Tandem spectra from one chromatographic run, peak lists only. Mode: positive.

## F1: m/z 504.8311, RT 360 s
209.101: 22.5
285.043: 36.2
287.006: 29.7
317.991: 24.4
358.113: 100.0
359.103: 24.6
378.007: 97.5
379.993: 23.0
443.180: 33.7
475.226: 23.9
485.123: 49.9
486.100: 30.5
487.098: 92.8
488.041: 31.9

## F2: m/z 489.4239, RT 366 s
181.103: 7.8
209.153: 44.6
210.154: 6.8
237.109: 100.0
238.050: 13.9
265.119: 22.7
453.176: 27.3
454.175: 7.9
469.978: 10.6
470.208: 13.0
471.189: 87.7
472.209: 24.6
473.205: 16.8
480.288: 6.7

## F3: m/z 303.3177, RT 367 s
257.008: 2.6
259.077: 32.9
260.084: 5.8
272.976: 7.1
274.034: 1.8
285.032: 100.0
286.022: 17.8

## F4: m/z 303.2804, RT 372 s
139.094: 3.6
144.116: 3.5
151.990: 2.6
222.834: 3.0
225.085: 2.1
229.115: 1.9
241.209: 3.4
243.946: 1.8
255.173: 2.4
259.060: 31.5
260.037: 3.3
273.045: 7.7
285.040: 100.0
286.018: 20.5

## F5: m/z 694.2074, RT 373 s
258.031: 41.9
570.047: 15.1
571.037: 10.2
614.007: 38.2
614.993: 22.4
631.981: 25.2
657.930: 28.2
658.905: 18.1
673.987: 18.6
674.285: 17.0
675.065: 34.9
676.017: 100.0
676.923: 18.1
677.131: 11.5

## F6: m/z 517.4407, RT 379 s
167.098: 2.0
195.114: 28.0
196.062: 5.2
223.086: 59.7
224.040: 8.1
251.099: 21.7
251.820: 1.6
252.072: 3.8
439.155: 2.5
457.138: 2.0
481.127: 5.0
499.154: 100.0
500.138: 25.3
501.171: 3.1

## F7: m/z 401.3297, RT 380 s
177.059: 9.6
199.143: 10.2
211.166: 11.1
213.108: 14.8
227.113: 8.8
335.201: 10.7
337.224: 21.6
347.189: 24.2
355.242: 12.1
365.186: 57.8
366.199: 12.1
382.222: 9.0
383.214: 100.0
384.202: 22.5

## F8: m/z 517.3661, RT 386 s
195.139: 73.8
196.101: 7.8
223.122: 89.7
224.102: 15.2
251.074: 34.9
252.102: 7.2
471.168: 7.1
472.148: 19.5
481.213: 10.4
497.266: 8.2
498.180: 10.9
499.146: 100.0
500.113: 24.0
501.128: 8.3

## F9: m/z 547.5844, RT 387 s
232.917: 7.5
234.923: 4.9
292.942: 8.1
294.978: 3.8
300.053: 3.1
359.998: 22.1
361.024: 4.1
362.024: 11.7
420.034: 100.0
421.050: 20.0
422.017: 37.8
460.078: 10.6
461.055: 3.2
529.036: 2.6

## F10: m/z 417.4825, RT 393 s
157.064: 12.2
159.127: 22.0
201.114: 13.8
213.156: 11.2
227.162: 11.2
241.183: 14.6
347.146: 11.8
351.167: 12.5
365.224: 23.5
381.189: 46.8
382.208: 12.4
383.214: 14.4
399.217: 100.0
400.230: 29.9

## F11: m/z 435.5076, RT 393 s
199.126: 6.2
263.121: 5.6
347.184: 5.7
365.225: 24.2
366.232: 7.4
371.209: 6.1
383.218: 49.2
384.150: 14.0
399.258: 10.1
400.213: 9.6
401.212: 100.0
402.171: 20.6
417.206: 27.7
418.202: 5.9

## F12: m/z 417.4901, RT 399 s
159.086: 10.7
201.094: 9.0
267.198: 9.4
289.116: 10.4
363.214: 14.0
365.235: 9.6
381.185: 49.0
382.170: 16.4
383.236: 11.3
384.246: 9.5
398.146: 12.0
399.213: 100.0
400.210: 28.8
401.130: 12.3

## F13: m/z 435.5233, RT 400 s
361.203: 15.0
365.166: 12.6
373.294: 10.9
383.209: 66.3
384.200: 15.5
389.139: 13.6
399.220: 26.9
400.166: 12.1
401.220: 100.0
402.204: 12.6
416.161: 19.4
417.194: 94.4
418.220: 39.2
419.230: 40.2

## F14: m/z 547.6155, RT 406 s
232.920: 10.2
234.935: 3.6
292.981: 6.5
294.958: 2.7
299.993: 3.0
359.992: 19.8
361.064: 3.6
362.003: 7.3
420.016: 100.0
421.027: 16.5
422.039: 38.2
460.016: 7.2
462.082: 4.1
510.026: 2.1

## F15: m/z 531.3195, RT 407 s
181.122: 4.5
209.148: 33.0
210.143: 3.0
237.125: 100.0
238.151: 11.3
239.214: 2.5
265.102: 25.9
266.108: 5.3
471.142: 3.1
503.145: 2.0
512.269: 3.4
512.754: 2.3
513.190: 15.7
514.241: 4.0

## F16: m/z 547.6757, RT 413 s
232.933: 6.6
234.919: 3.2
292.982: 6.4
294.895: 3.2
299.997: 2.4
360.014: 24.0
361.996: 6.7
420.034: 100.0
421.023: 19.4
422.001: 43.2
460.049: 8.7
461.103: 2.0
462.056: 3.6
519.198: 1.7

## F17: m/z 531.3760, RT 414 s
181.023: 2.7
209.152: 32.0
210.147: 5.3
231.019: 6.2
237.091: 100.0
238.158: 10.5
265.078: 15.8
266.158: 2.7
492.148: 3.0
496.164: 4.5
512.217: 3.9
513.160: 21.4
514.208: 3.8
523.251: 2.9

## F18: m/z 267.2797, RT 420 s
195.067: 15.4
205.012: 14.3
207.011: 19.9
209.016: 12.8
219.134: 21.4
221.003: 12.8
229.210: 15.7
233.063: 100.0
235.017: 63.3
236.037: 15.3
244.951: 19.8
247.162: 29.8
248.105: 30.7
249.076: 20.5

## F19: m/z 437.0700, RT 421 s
187.067: 9.9
279.078: 17.5
281.071: 10.1
297.082: 9.6
307.186: 17.1
325.133: 9.2
383.177: 8.7
399.262: 9.4
401.198: 26.3
407.239: 12.9
417.240: 38.0
418.236: 21.9
419.220: 100.0
420.168: 18.4

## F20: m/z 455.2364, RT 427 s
162.157: 9.7
309.205: 10.5
401.235: 11.6
407.238: 11.0
417.263: 13.9
419.245: 35.0
420.152: 11.8
425.238: 19.3
435.256: 46.5
436.193: 28.2
436.651: 9.8
437.226: 100.0
438.212: 35.4
439.162: 13.1

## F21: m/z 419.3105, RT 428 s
295.260: 12.1
347.282: 12.0
359.062: 14.6
373.174: 12.2
377.078: 17.1
383.195: 32.9
392.095: 13.1
399.275: 21.7
399.901: 11.8
400.210: 35.2
401.190: 100.0
402.209: 27.7
403.131: 11.7
409.177: 11.0

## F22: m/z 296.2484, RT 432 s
114.128: 6.1
131.053: 3.2
137.101: 7.6
147.166: 3.4
149.016: 4.0
151.179: 3.6
154.092: 3.8
173.157: 4.4
212.109: 11.8
223.125: 3.7
261.213: 7.4
277.154: 7.0
278.216: 100.0
279.216: 22.0

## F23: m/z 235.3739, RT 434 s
109.020: 20.6
119.056: 16.1
125.054: 20.3
143.044: 14.1
147.069: 23.4
151.088: 14.7
173.068: 43.3
175.092: 21.2
177.059: 16.2
189.132: 100.0
203.077: 14.8
207.178: 70.3
215.056: 35.4
217.082: 99.9

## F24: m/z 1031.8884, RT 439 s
360.011: 3.0
420.021: 13.8
421.034: 2.5
460.028: 1.2
487.040: 1.0
547.034: 100.0
548.029: 21.7
549.024: 1.6

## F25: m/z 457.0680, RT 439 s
269.099: 8.8
295.104: 32.1
297.123: 13.1
349.149: 10.2
385.176: 10.1
407.193: 7.7
419.238: 25.6
420.256: 9.4
421.278: 23.9
429.096: 11.9
437.249: 100.0
438.183: 37.6
439.243: 86.6
440.281: 28.8

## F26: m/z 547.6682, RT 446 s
234.881: 2.5
292.985: 6.3
294.919: 3.6
300.057: 4.0
359.974: 18.2
361.022: 2.8
362.008: 9.8
401.969: 3.2
420.017: 100.0
421.056: 15.9
422.016: 47.1
487.064: 4.8
529.268: 4.8
530.252: 3.1

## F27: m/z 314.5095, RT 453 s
135.090: 6.6
163.115: 5.5
220.241: 3.2
233.089: 6.4
234.267: 6.1
250.196: 48.5
251.310: 27.7
268.231: 100.0
269.184: 15.4
270.209: 5.7
278.307: 6.2
296.210: 60.9
296.350: 7.3
297.172: 5.7

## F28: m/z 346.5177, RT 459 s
264.235: 2.7
282.211: 3.8
283.249: 1.2
310.258: 11.1
311.255: 2.9
328.263: 100.0
329.297: 22.7

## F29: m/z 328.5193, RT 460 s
151.156: 5.8
165.060: 4.0
218.904: 2.6
247.290: 12.5
264.227: 46.2
265.199: 20.1
266.222: 4.7
275.241: 2.6
282.214: 68.1
283.294: 11.9
284.245: 8.1
292.283: 3.5
310.219: 100.0
311.183: 14.6

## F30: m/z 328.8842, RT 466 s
121.105: 1.7
231.124: 2.1
241.200: 7.2
264.261: 17.3
265.160: 2.9
266.219: 55.1
282.274: 19.7
283.213: 2.1
284.219: 100.0
294.254: 2.8
310.236: 39.9
311.197: 5.2
311.916: 1.9
312.248: 37.2

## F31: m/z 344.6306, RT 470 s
241.155: 3.1
280.229: 30.2
281.277: 13.2
282.245: 9.1
283.252: 3.1
291.187: 2.7
298.230: 51.9
299.284: 12.8
308.202: 4.6
309.192: 7.9
310.199: 6.7
326.235: 100.0
327.234: 22.5
328.186: 3.8

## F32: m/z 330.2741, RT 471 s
250.215: 8.4
264.211: 20.3
265.234: 9.2
266.211: 36.7
267.175: 5.4
282.254: 27.1
283.234: 14.4
284.198: 100.0
285.234: 16.2
294.258: 5.9
310.286: 89.3
311.210: 29.7
312.181: 30.0
313.256: 8.0

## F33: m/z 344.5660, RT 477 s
240.229: 4.9
241.248: 10.7
280.257: 41.7
281.213: 11.5
282.294: 7.7
291.264: 4.5
298.253: 49.1
299.290: 8.0
308.220: 4.4
309.213: 4.1
310.300: 3.3
326.250: 100.0
327.248: 20.5
328.252: 11.7

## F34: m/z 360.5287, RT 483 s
264.223: 7.6
265.321: 2.1
275.246: 1.2
282.280: 9.4
283.257: 1.8
324.278: 38.5
325.229: 9.4
342.284: 100.0
343.243: 19.0

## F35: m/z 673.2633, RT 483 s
300.799: 4.5
301.067: 16.3
302.080: 35.4
303.089: 4.6
354.176: 7.3
372.055: 5.2
373.087: 4.9
390.128: 6.8
501.250: 4.4
520.214: 100.0
521.183: 19.8
627.136: 4.5
628.247: 9.4
645.034: 5.8

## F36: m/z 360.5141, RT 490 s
148.959: 3.0
264.130: 3.2
267.054: 2.9
278.063: 3.2
282.261: 11.1
285.064: 3.2
314.165: 6.7
324.253: 50.0
325.253: 7.9
331.201: 6.9
341.246: 29.9
342.247: 100.0
343.232: 11.3
349.241: 4.1

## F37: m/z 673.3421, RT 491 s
302.138: 52.3
303.186: 13.0
390.168: 12.9
520.147: 100.0
521.175: 12.2
611.097: 12.4
614.262: 11.0
626.187: 10.6
628.279: 31.2
653.237: 36.0
654.297: 34.5
655.145: 33.7
656.252: 36.5
662.116: 10.6

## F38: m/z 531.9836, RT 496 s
215.098: 18.7
286.151: 38.5
357.152: 35.8
438.211: 21.1
456.225: 49.8
470.320: 25.7
475.227: 19.3
509.212: 27.3
512.345: 19.9
514.303: 17.1
517.807: 100.0
518.284: 52.6
518.785: 23.1
523.263: 22.1

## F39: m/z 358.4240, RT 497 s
195.227: 1.5
240.196: 10.4
245.218: 1.6
267.022: 1.9
280.212: 16.7
281.334: 5.5
291.167: 3.9
298.238: 8.9
299.214: 2.4
311.025: 1.7
339.186: 3.0
340.273: 100.0
341.246: 20.2
341.985: 2.1

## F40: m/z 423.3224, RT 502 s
219.170: 16.0
223.105: 18.2
276.981: 14.8
279.103: 32.6
295.110: 100.0
297.113: 20.8
333.258: 13.6
351.103: 70.8
365.191: 15.9
369.118: 96.7
375.323: 17.5
392.210: 14.2
403.219: 40.3
404.264: 64.9

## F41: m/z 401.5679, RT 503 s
129.058: 8.0
183.071: 7.6
201.071: 100.0
202.058: 11.5
255.077: 3.2
311.081: 20.6
312.081: 2.3
329.090: 32.1
330.089: 4.2
347.132: 2.2
367.222: 9.9
383.116: 9.8
384.127: 2.6
385.218: 12.1

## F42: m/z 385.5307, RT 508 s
149.059: 11.9
185.145: 11.6
199.116: 12.0
213.109: 18.7
215.080: 20.4
231.069: 17.5
239.119: 12.3
321.247: 15.8
337.165: 13.1
339.186: 19.6
349.208: 54.4
350.169: 13.3
367.244: 100.0
368.176: 19.3

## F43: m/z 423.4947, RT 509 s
239.081: 30.2
265.101: 23.0
281.137: 19.8
295.024: 25.7
351.096: 41.6
365.204: 19.4
374.867: 20.5
387.217: 22.5
395.179: 26.2
404.203: 20.5
405.280: 100.0
406.326: 31.1
407.260: 22.3
415.303: 20.9

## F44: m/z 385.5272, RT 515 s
185.103: 11.3
187.155: 12.9
203.077: 10.5
215.113: 13.8
231.095: 14.9
291.133: 11.9
321.243: 13.6
326.228: 11.3
339.219: 56.6
340.214: 11.0
349.194: 33.4
350.176: 15.1
367.204: 100.0
368.249: 23.6

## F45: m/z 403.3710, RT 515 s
201.070: 13.3
202.013: 4.0
259.151: 3.4
309.146: 4.1
339.203: 6.9
344.253: 11.5
349.193: 15.7
355.256: 4.4
357.281: 7.0
367.225: 65.1
383.341: 5.6
384.238: 10.5
385.199: 100.0
386.261: 12.1

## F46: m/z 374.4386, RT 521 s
250.275: 1.3
268.273: 6.5
269.269: 1.1
292.298: 2.2
296.260: 7.1
297.206: 1.1
310.287: 4.4
314.244: 100.0
315.240: 23.9
326.236: 1.1
338.300: 14.3
339.220: 3.5
356.288: 80.4
357.240: 14.1

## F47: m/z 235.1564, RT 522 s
131.127: 23.4
147.091: 35.9
157.051: 40.8
159.165: 100.0
161.085: 18.1
175.065: 54.5
176.070: 29.5
179.075: 15.0
185.044: 37.8
189.089: 77.8
191.084: 70.4
193.043: 23.0
203.098: 60.0
207.120: 21.5

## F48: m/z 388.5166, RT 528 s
264.242: 2.9
282.260: 4.2
283.250: 1.7
310.269: 16.0
311.186: 3.6
311.364: 1.4
328.256: 100.0
329.256: 20.5
330.279: 2.3
342.223: 1.6
346.256: 1.0
369.268: 1.5
370.315: 4.5

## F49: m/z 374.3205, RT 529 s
269.243: 4.8
308.289: 23.0
309.289: 11.0
310.271: 7.5
314.261: 11.4
319.151: 2.2
326.319: 45.8
327.300: 11.9
336.267: 2.6
337.223: 7.1
338.329: 4.6
354.268: 100.0
355.270: 21.9
356.304: 25.0

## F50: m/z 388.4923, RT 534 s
120.080: 1.3
264.255: 2.5
282.268: 3.5
310.242: 11.8
311.228: 4.1
328.248: 100.0
329.202: 15.9
342.197: 2.0
350.965: 1.2
352.133: 1.5
369.199: 3.7
370.214: 7.9

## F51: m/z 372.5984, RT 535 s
223.160: 1.7
269.212: 12.4
270.307: 3.6
308.319: 32.7
309.294: 17.4
310.281: 11.4
311.215: 1.9
319.279: 7.5
326.264: 44.6
327.280: 17.9
337.263: 8.7
343.176: 2.3
354.283: 100.0
355.268: 24.0

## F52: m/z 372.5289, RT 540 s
231.023: 3.2
268.282: 10.5
269.237: 6.3
308.269: 24.8
309.290: 10.2
310.322: 3.3
326.283: 28.0
327.333: 7.6
335.206: 5.0
336.219: 8.3
337.292: 5.0
353.236: 19.8
354.273: 100.0
355.257: 17.7

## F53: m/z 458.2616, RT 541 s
298.252: 6.3
326.245: 4.4
344.252: 100.0
345.273: 23.3
346.277: 11.4
380.302: 4.9
398.339: 12.2
399.230: 3.7
412.356: 17.9
413.335: 7.0
438.277: 12.2
439.309: 11.7
440.345: 43.7
441.327: 14.4

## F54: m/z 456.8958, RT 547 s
184.096: 1.6
298.280: 6.9
299.285: 2.4
326.231: 2.8
328.273: 2.0
344.285: 100.0
345.265: 25.7
346.219: 5.6
412.266: 1.3
437.218: 3.1
437.866: 1.9
438.314: 55.1
439.331: 16.6
440.321: 6.9

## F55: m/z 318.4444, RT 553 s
120.035: 2.7
207.115: 1.7
259.157: 1.5
264.281: 6.5
265.173: 6.3
266.283: 4.3
270.260: 3.6
271.241: 1.7
282.258: 58.7
283.133: 6.5
283.330: 5.0
299.156: 2.1
300.292: 100.0
301.271: 21.2

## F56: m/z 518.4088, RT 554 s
184.018: 100.0
185.019: 4.6
472.203: 1.0
499.152: 1.2
500.290: 77.2
501.264: 20.3
502.295: 5.2

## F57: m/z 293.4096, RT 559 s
109.077: 34.0
119.093: 12.0
121.112: 9.0
137.074: 91.5
147.104: 13.8
163.111: 12.5
165.056: 41.8
173.039: 12.9
229.183: 9.0
239.074: 16.5
257.115: 20.8
264.242: 9.7
275.169: 100.0
276.235: 32.7

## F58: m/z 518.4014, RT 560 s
184.031: 100.0
346.102: 5.9
439.235: 6.9
481.231: 7.3
483.299: 4.3
487.288: 5.8
499.248: 8.4
500.297: 100.0
501.259: 36.4
501.713: 4.5
502.201: 7.4
505.584: 4.7
507.661: 4.5
508.268: 7.3

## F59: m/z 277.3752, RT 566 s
133.069: 18.8
161.095: 21.6
163.135: 17.2
171.136: 20.2
175.069: 21.9
189.073: 19.7
193.097: 17.7
207.089: 48.5
217.153: 41.6
221.093: 24.4
231.123: 16.2
241.188: 100.0
259.162: 96.0
260.229: 17.5

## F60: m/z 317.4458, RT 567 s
128.053: 13.5
197.116: 11.3
205.152: 9.8
236.784: 12.2
254.272: 12.1
270.272: 11.9
271.027: 18.2
275.053: 14.5
280.991: 21.0
282.248: 60.4
298.130: 13.7
299.019: 35.8
299.188: 46.9
300.268: 100.0

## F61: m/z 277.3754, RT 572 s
109.075: 38.0
121.127: 41.3
135.117: 46.4
147.100: 30.4
149.090: 58.4
159.123: 28.1
163.133: 42.6
171.126: 35.5
175.133: 24.0
207.101: 43.5
217.134: 33.1
231.227: 49.3
241.169: 100.0
259.170: 92.9

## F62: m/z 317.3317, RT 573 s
190.054: 13.1
216.901: 39.2
231.984: 15.8
237.891: 18.2
253.133: 14.2
271.148: 16.2
279.179: 38.0
281.210: 14.2
282.216: 52.2
297.258: 58.4
298.251: 100.0
299.234: 59.5
300.247: 37.7
308.176: 18.9

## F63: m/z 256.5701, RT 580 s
127.084: 27.3
157.081: 31.5
173.023: 31.3
183.021: 20.5
184.959: 26.5
201.209: 61.8
212.880: 75.7
215.959: 32.7
219.108: 20.7
221.209: 27.3
226.803: 58.0
233.880: 44.4
237.238: 100.0
240.239: 89.6

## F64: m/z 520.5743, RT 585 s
184.029: 100.0
185.032: 9.3
186.018: 1.5
502.316: 96.3
503.303: 24.9
504.320: 2.6

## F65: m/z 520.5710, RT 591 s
184.012: 100.0
185.076: 6.4
307.055: 1.2
337.227: 1.3
351.043: 1.4
465.116: 1.2
485.223: 1.2
501.403: 1.2
502.304: 66.2
503.315: 19.3
504.334: 5.6
511.085: 1.2

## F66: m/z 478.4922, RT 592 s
263.222: 1.2
305.273: 1.2
321.260: 2.2
323.286: 1.5
337.294: 100.0
338.275: 27.3
339.285: 2.6
417.303: 1.9
458.337: 2.1
459.314: 8.1
460.272: 75.6
461.250: 21.4
462.323: 3.0
470.782: 1.4

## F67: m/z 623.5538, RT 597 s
369.135: 28.6
423.186: 93.9
477.278: 35.1
495.218: 45.5
551.180: 45.8
552.179: 18.6
569.160: 48.6
578.047: 17.4
603.931: 21.3
604.244: 65.5
605.247: 100.0
606.357: 49.2
607.457: 17.4
614.244: 23.0

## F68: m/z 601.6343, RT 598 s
201.083: 50.3
401.115: 49.0
429.348: 22.4
460.230: 19.9
503.273: 24.0
511.244: 19.4
529.171: 28.4
541.162: 31.4
542.156: 30.1
564.335: 18.5
582.387: 56.9
583.346: 77.1
584.298: 100.0
585.161: 40.8

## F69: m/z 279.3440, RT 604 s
135.103: 16.4
149.094: 24.5
159.098: 13.8
163.110: 16.9
165.098: 13.9
167.078: 17.6
173.102: 16.4
177.129: 15.3
181.119: 14.7
195.107: 15.0
219.182: 22.2
243.178: 94.9
244.228: 14.1
261.205: 100.0

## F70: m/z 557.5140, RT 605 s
243.179: 9.0
279.184: 38.6
303.224: 9.2
401.413: 11.4
403.377: 18.7
409.298: 10.8
423.374: 11.7
443.343: 9.9
445.302: 9.5
503.399: 32.6
521.456: 82.0
522.455: 42.5
539.382: 100.0
540.385: 29.2

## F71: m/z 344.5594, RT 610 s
102.107: 62.6
103.062: 2.9
120.137: 94.2
121.071: 7.9
181.991: 3.5
221.053: 1.5
244.945: 1.2
285.084: 1.1
298.340: 8.4
300.328: 100.0
301.336: 34.0
315.270: 5.2
325.934: 4.0
326.079: 1.1

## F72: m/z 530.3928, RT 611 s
335.134: 12.3
336.110: 6.0
361.129: 9.9
362.135: 6.9
427.210: 100.0
428.200: 38.3
437.160: 12.0
438.176: 44.4
439.181: 15.7
452.159: 26.9
453.153: 45.5
454.186: 16.7
515.209: 8.2
528.175: 7.6

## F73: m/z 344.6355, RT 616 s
102.117: 55.8
120.121: 83.5
227.158: 7.6
244.966: 27.9
268.325: 6.6
280.267: 13.5
294.147: 10.1
298.210: 10.2
300.317: 100.0
301.334: 22.6
321.241: 7.1
325.253: 17.2
326.242: 35.4
326.959: 8.7

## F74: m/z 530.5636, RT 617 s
346.097: 11.1
427.209: 100.0
428.195: 30.6
429.223: 10.0
437.152: 10.0
438.121: 68.4
439.152: 30.6
452.151: 25.6
453.141: 42.5
454.211: 15.0
511.316: 34.8
512.196: 19.5
515.305: 25.4
528.106: 9.7

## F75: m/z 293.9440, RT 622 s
109.117: 12.7
131.117: 6.8
137.032: 51.4
145.033: 7.3
163.016: 6.2
165.145: 41.6
173.107: 8.1
201.046: 7.7
215.145: 12.4
239.247: 7.3
257.147: 12.8
275.130: 100.0
276.133: 8.1
277.163: 19.9

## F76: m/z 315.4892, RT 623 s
151.168: 12.6
152.147: 15.3
217.017: 14.0
268.254: 100.0
269.213: 16.7
270.239: 13.0
272.929: 13.0
278.303: 12.3
278.928: 12.3
292.178: 13.3
295.284: 12.8
296.249: 86.6
297.237: 54.0
304.772: 13.3

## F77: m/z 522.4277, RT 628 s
181.147: 1.1
184.047: 99.6
185.055: 1.3
335.178: 1.2
348.959: 1.4
382.906: 1.0
446.397: 1.1
476.303: 1.7
486.397: 1.7
504.322: 100.0
505.293: 20.8
506.317: 5.6
514.272: 1.1

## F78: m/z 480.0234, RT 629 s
164.897: 3.5
323.354: 3.3
329.160: 6.7
330.237: 4.0
339.275: 100.0
340.267: 27.0
434.291: 3.5
435.186: 5.0
449.205: 5.7
460.361: 4.4
461.328: 4.8
462.248: 7.4
463.250: 3.4
478.325: 29.1

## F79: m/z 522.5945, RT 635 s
184.022: 47.9
185.085: 1.8
315.119: 1.4
340.164: 4.1
416.432: 1.9
432.188: 1.5
463.264: 2.1
475.194: 2.3
494.184: 1.5
503.102: 1.8
504.333: 100.0
505.294: 27.6
506.399: 8.8
511.751: 3.2

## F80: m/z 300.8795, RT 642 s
165.994: 26.9
199.084: 13.3
211.866: 12.5
228.084: 16.7
229.166: 16.1
243.096: 13.2
245.132: 24.1
252.085: 18.7
255.020: 11.9
265.292: 13.5
270.119: 19.6
281.175: 100.0
283.124: 63.1
289.778: 15.4

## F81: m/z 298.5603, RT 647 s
146.049: 2.0
163.207: 14.0
167.083: 8.6
243.236: 3.0
251.084: 13.5
256.861: 2.1
262.241: 8.5
268.259: 62.7
270.300: 2.1
277.084: 54.6
278.085: 39.5
279.253: 100.0
280.022: 15.0
281.155: 21.3

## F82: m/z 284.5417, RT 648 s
130.022: 31.0
134.043: 47.1
150.053: 44.2
155.133: 42.4
175.053: 37.4
177.205: 47.1
194.115: 33.7
240.222: 45.2
241.114: 42.5
257.046: 50.9
264.898: 36.5
265.171: 100.0
266.235: 33.3
267.138: 96.8

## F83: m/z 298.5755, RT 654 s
174.178: 21.6
177.017: 2.2
201.053: 77.4
229.143: 3.2
243.234: 17.8
261.268: 90.2
269.299: 5.0
279.126: 100.0
280.178: 11.9

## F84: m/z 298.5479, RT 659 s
121.137: 2.8
137.154: 2.9
141.071: 2.3
183.135: 87.9
184.084: 11.9
187.027: 2.2
233.209: 2.3
243.099: 3.3
253.741: 3.1
261.208: 5.1
274.959: 2.7
279.184: 100.0
280.195: 20.5
281.278: 3.0

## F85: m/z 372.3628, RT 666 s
102.134: 4.5
118.069: 2.6
120.120: 67.4
121.092: 3.5
227.153: 7.1
271.174: 1.8
283.326: 1.8
296.313: 3.3
310.294: 7.8
328.366: 100.0
329.358: 25.2
352.699: 2.2
353.126: 5.4
355.149: 2.3

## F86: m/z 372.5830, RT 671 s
120.114: 74.8
269.272: 8.9
285.115: 6.6
310.371: 6.5
326.309: 7.2
327.678: 6.6
328.373: 90.1
329.320: 21.0
335.291: 9.9
343.241: 8.1
348.695: 10.6
353.279: 100.0
354.338: 21.2
361.990: 9.4

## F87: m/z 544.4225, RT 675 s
175.075: 9.0
197.109: 3.4
215.138: 3.7
233.212: 3.6
251.167: 3.9
267.166: 4.0
269.128: 4.2
375.297: 5.5
377.311: 100.0
378.267: 22.4
393.333: 15.6
411.287: 24.4
465.140: 4.7
510.185: 3.7

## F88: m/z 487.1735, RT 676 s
198.083: 9.0
230.156: 63.7
231.164: 5.4
300.340: 6.3
407.316: 3.7
418.417: 3.7
422.302: 2.9
427.323: 4.6
439.234: 2.6
440.342: 3.0
450.376: 5.2
468.379: 100.0
469.342: 23.6
470.390: 6.3

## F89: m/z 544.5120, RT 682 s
175.076: 15.1
329.127: 10.8
376.341: 8.2
377.300: 100.0
378.353: 30.7
393.276: 25.1
411.262: 19.1
510.335: 17.0
511.246: 10.4
525.394: 28.8
526.262: 61.5
527.220: 34.4
528.231: 38.0
536.293: 10.0

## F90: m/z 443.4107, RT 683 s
315.189: 7.1
317.172: 6.8
369.138: 5.9
370.228: 6.4
372.361: 7.9
383.318: 14.0
405.196: 6.5
406.178: 14.8
407.269: 21.7
408.212: 5.6
423.309: 27.1
424.301: 29.0
425.267: 100.0
426.306: 39.8

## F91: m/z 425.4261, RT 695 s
207.005: 2.1
281.132: 9.1
283.187: 2.3
309.096: 2.8
365.144: 100.0
366.198: 17.7
367.196: 3.2
369.158: 4.3
389.220: 3.9
406.290: 3.0
407.270: 17.0
408.305: 5.0
409.261: 3.7
416.301: 1.8

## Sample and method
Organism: Fungi
Acquired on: amaZon X
Preparation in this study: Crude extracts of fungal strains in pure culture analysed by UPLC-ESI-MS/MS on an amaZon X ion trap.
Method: UPLC-ESI-MS/MS, amaZon X
Material: crude extract of pure fungal culture
Setting: root endosphere isolate
Data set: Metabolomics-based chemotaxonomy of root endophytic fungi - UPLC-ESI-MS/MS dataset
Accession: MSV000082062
